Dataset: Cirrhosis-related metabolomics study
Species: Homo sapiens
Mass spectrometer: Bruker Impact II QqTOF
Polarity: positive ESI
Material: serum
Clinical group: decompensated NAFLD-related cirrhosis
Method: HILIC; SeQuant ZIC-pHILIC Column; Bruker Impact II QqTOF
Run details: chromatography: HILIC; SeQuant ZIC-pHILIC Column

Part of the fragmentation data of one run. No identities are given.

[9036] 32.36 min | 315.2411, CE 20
149.0295: 29 | 91.0581: 100

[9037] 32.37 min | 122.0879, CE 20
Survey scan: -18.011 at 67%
96.0476: 100

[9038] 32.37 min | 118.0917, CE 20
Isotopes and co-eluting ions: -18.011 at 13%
72.0841: 100

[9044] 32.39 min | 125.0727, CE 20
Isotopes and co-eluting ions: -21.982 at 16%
125.0749: 100

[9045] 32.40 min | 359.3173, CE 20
163.0799: 100

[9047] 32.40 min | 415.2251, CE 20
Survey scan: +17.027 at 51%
119.0897: 100

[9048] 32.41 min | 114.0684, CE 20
114.0701: 100 | 70.0685: 69

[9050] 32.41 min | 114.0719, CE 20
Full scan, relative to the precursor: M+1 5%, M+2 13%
114.0702: 100 | 70.0695: 64

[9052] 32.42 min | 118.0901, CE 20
72.0840: 100

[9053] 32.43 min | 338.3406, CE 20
90.0585: 100

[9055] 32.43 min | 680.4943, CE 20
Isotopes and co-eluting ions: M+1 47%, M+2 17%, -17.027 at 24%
665.4698: 14 | 664.4666: 56 | 663.4622: 100 | 607.3973: 26

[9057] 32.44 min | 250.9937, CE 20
250.9930: 48 | 241.9942: 100 | 223.9831: 100 | 196.9713: 65

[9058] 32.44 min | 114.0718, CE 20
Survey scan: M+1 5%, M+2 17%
114.0702: 100 | 70.0684: 90

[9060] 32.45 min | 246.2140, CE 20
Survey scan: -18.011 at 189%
246.2139: 100

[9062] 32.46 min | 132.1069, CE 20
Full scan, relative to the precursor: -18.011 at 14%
86.1000: 100

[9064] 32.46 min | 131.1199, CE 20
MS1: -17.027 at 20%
89.0746: 28 | 86.1001: 100

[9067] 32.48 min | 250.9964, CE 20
250.9936: 49 | 241.9929: 72 | 223.9819: 100 | 196.9713: 64

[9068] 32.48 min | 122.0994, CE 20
122.1008: 100

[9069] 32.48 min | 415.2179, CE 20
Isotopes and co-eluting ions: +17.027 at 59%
119.0898: 100

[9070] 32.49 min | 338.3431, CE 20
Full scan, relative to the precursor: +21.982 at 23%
90.0594: 100

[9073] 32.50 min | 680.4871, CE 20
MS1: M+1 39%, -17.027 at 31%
665.4732: 9 | 664.4674: 45 | 663.4641: 100 | 608.4093: 10 |
607.4031: 15

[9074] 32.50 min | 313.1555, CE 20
311.2060: 37 | 149.0285: 25 | 91.0579: 100

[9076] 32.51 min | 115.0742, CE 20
72.0840: 100

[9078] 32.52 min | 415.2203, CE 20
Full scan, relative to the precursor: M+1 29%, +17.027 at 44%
119.0900: 100

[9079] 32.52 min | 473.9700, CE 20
473.9640: 100 | 464.9675: 83

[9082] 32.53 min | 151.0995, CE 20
150.0977: 100

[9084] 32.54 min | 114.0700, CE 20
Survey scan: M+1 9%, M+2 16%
114.0702: 100 | 70.0685: 76

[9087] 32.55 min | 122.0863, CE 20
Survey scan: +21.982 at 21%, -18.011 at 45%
122.1003: 100

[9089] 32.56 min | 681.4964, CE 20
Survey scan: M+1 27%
665.4653: 11 | 664.4665: 47 | 663.4634: 100 | 607.3965: 18

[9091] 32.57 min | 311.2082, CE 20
311.2058: 67 | 149.0286: 40 | 91.0576: 100

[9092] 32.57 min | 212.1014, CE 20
212.1013: 100

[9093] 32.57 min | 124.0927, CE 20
122.1002: 100

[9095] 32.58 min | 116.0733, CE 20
72.0841: 100

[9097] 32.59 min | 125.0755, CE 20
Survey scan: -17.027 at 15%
125.0746: 100

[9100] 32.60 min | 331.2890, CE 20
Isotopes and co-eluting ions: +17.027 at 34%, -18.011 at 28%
91.0586: 100

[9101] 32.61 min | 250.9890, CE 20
241.9937: 85 | 223.9818: 100 | 196.9706: 57

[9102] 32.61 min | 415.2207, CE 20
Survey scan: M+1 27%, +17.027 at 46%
119.0901: 100

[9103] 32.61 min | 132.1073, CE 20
86.1002: 100

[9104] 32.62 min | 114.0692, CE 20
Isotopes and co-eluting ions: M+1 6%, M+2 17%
114.0705: 100 | 70.0681: 96

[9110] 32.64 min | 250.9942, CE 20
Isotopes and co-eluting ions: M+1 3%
250.9933: 42 | 241.9934: 93 | 223.9827: 100 | 196.9715: 46

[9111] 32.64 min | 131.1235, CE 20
86.0995: 100

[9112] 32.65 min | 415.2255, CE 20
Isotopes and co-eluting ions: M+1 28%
119.0901: 100

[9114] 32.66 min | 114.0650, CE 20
70.0686: 100

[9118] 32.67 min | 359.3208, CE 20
163.0797: 100

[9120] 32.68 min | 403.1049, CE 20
403.1002: 98 | 385.0892: 100

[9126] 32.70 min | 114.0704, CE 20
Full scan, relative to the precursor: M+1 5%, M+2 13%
114.0699: 100 | 70.0680: 67

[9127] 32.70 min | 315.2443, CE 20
149.0289: 48 | 91.0585: 100

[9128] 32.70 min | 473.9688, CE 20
473.9665: 100 | 464.9667: 96

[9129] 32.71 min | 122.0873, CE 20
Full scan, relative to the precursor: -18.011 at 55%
122.1017: 100

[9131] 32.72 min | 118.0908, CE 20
72.0841: 100

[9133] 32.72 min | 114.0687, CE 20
114.0706: 100 | 70.0678: 87
